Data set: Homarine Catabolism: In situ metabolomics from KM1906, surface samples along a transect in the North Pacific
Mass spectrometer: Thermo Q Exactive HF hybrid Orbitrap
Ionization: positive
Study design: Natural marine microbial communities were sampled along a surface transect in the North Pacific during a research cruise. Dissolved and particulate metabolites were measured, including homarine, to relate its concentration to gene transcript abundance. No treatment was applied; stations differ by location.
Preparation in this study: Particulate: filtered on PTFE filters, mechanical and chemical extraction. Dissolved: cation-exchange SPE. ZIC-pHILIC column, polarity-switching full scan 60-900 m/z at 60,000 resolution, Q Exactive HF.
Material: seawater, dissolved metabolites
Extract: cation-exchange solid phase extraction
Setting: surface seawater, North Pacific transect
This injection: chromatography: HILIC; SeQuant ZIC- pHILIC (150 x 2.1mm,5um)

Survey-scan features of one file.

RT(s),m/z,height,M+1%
101,177.149,9.0e4,-
101,362.169,6.8e4,35
101,286.201,5.4e4,-
101,77.039,5.3e4,-
101,223.133,4.2e4,-
101,140.011,3.9e4,-
101,120.081,3.3e4,-
101,204.123,3.2e4,-
102,183.138,9.5e4,-
102,233.078,9.0e4,-
102,346.222,8.3e4,-
102,225.148,8.2e4,-
102,237.148,7.4e4,-
102,197.117,7.3e4,-
102,250.051,6.2e4,-
102,206.139,6.0e4,-
102,235.169,5.6e4,-
102,288.181,5.5e4,-
102,193.122,4.8e4,-
102,209.117,4.3e4,-
102,159.030,4.1e4,-
102,288.289,3.6e4,-
102,151.075,3.6e4,-
102,188.164,3.5e4,-
102,282.191,3.5e4,-
102,168.110,3.3e4,-
102,294.227,3.0e4,-
102,270.170,2.9e4,-
102,137.107,2.7e4,-
102,312.217,2.6e4,-
102,266.138,2.6e4,-
103,177.112,7.6e4,-
103,91.042,7.0e4,-
103,258.170,6.0e4,-
103,185.114,6.0e4,-
103,125.090,4.9e4,-
103,213.112,4.3e4,-
103,267.158,3.3e4,-
103,189.091,3.2e4,-
103,137.132,3.0e4,-
103,200.178,2.9e4,-
104,210.058,1.1e5,-
104,174.112,1.1e5,-
104,145.122,9.6e4,-
104,268.212,9.4e4,-
104,230.140,8.4e4,-
104,172.169,7.9e4,-
104,188.107,7.5e4,-
104,255.076,6.8e4,-
104,207.138,6.5e4,-
104,157.086,6.1e4,-
104,284.222,5.5e4,-
104,246.206,5.5e4,-
104,113.060,5.4e4,-
104,249.160,5.2e4,-
104,105.045,4.7e4,-
104,202.180,4.4e4,-
104,298.201,4.3e4,-
104,181.157,4.2e4,-
104,304.212,4.0e4,-
104,199.096,3.6e4,-
104,302.233,3.6e4,-
104,299.198,3.6e4,-
104,106.066,3.4e4,-
104,204.138,2.8e4,-
105,170.027,1.2e5,-
105,236.186,1.0e5,-
105,227.164,9.8e4,-
105,274.201,9.7e4,-
105,178.123,9.5e4,-
105,252.066,8.9e4,-
105,164.107,8.8e4,-
105,111.044,8.5e4,-
105,261.121,8.1e4,-
105,229.202,6.3e4,-
105,133.101,6.2e4,-
105,170.154,6.1e4,-
105,240.181,6.0e4,-
105,288.217,5.9e4,-
105,232.191,5.7e4,-
105,279.159,5.5e4,-
105,123.044,5.5e4,-
105,253.180,5.5e4,-
105,72.045,5.4e4,-
105,179.107,5.3e4,-
105,260.186,4.9e4,-
105,106.037,4.8e4,-
105,99.044,4.5e4,-
105,135.081,4.1e4,-
105,192.102,4.0e4,-
105,87.056,3.9e4,-
105,290.232,3.8e4,-
105,121.065,3.7e4,-
105,135.117,3.6e4,-
105,186.091,3.4e4,-
105,142.004,2.9e4,-
106,172.146,1.2e5,-
106,130.123,9.6e4,-
106,182.081,8.4e4,-
106,199.169,6.2e4,-
106,105.070,5.8e4,-
106,127.112,5.4e4,-
106,98.060,4.4e4,-
106,227.128,4.3e4,-
106,190.122,4.0e4,-
106,140.071,3.9e4,-
106,199.054,3.8e4,-
106,113.096,3.6e4,-
106,272.222,3.4e4,-
106,187.126,3.4e4,-
107,291.137,4.3e4,-
107,194.175,3.3e4,-
107,179.143,3.2e4,-
107,224.164,2.9e4,-
108,227.308,6.0e4,-
108,181.086,5.4e4,-
108,189.113,5.4e4,-
108,254.222,5.3e4,-
108,81.070,4.9e4,-
108,152.070,3.9e4,-
108,147.080,3.8e4,-
108,304.176,3.0e4,-
109,237.196,1.0e5,-
109,287.162,8.2e4,-
109,254.175,7.7e4,-
109,145.134,7.5e4,-
109,226.144,7.4e4,-
109,242.223,7.4e4,-
109,166.123,7.2e4,-
109,292.236,6.5e4,-
109,119.086,6.1e4,-
109,177.127,5.9e4,-
109,290.196,5.8e4,-
109,354.312,5.5e4,-
109,366.311,4.7e4,-
109,300.169,4.7e4,-
109,178.086,4.6e4,-
109,224.149,4.3e4,-
109,324.217,3.2e4,-
109,318.028,2.7e4,-
110,154.123,9.3e4,-
110,381.348,9.2e4,-
110,222.091,8.4e4,-
110,176.107,8.0e4,-
110,432.280,7.3e4,-
110,243.243,6.2e4,-
110,209.138,6.1e4,-
110,160.133,5.4e4,-
110,210.149,5.4e4,-
110,183.149,4.8e4,-
110,183.522,4.8e4,-
110,204.159,4.3e4,-
110,91.051,3.9e4,-
110,286.165,3.4e4,-
110,150.128,3.2e4,-
111,196.118,1.1e5,-
111,223.154,1.0e5,-
111,179.091,6.4e4,-
111,158.096,5.6e4,-
111,400.887,4.2e4,-
111,222.149,3.8e4,-
111,112.087,3.2e4,-
112,240.065,1.0e5,-
112,138.055,6.3e4,-
112,232.154,4.2e4,-
112,175.133,3.9e4,-
112,148.112,3.2e4,-
112,288.289,3.1e4,-
112,93.045,2.8e4,-
112,347.243,1.2e5,38
112,229.191,1.1e5,-
112,186.149,1.1e5,-
112,331.214,1.0e5,-
112,218.175,7.9e4,-
112,345.168,7.4e4,-
112,165.102,7.2e4,-
112,103.076,6.0e4,-
112,178.986,5.7e4,-
112,196.133,5.3e4,-
112,302.185,5.1e4,-
112,256.263,4.3e4,-
112,132.121,3.9e4,-
112,106.053,3.5e4,-
112,262.201,3.4e4,-
112,305.174,3.3e4,-
112,242.175,3.2e4,-
112,276.181,3.0e4,-
113,121.101,1.1e5,-
113,62.982,6.1e4,-
113,146.118,4.6e4,-
113,314.181,4.6e4,-
113,151.075,4.1e4,-
113,278.081,3.6e4,-
113,179.118,3.3e4,-
114,134.090,1.1e5,-
114,127.075,5.6e4,-
115,238.086,7.4e4,-
115,346.174,5.3e4,-
115,324.167,4.3e4,-
115,298.157,4.0e4,-
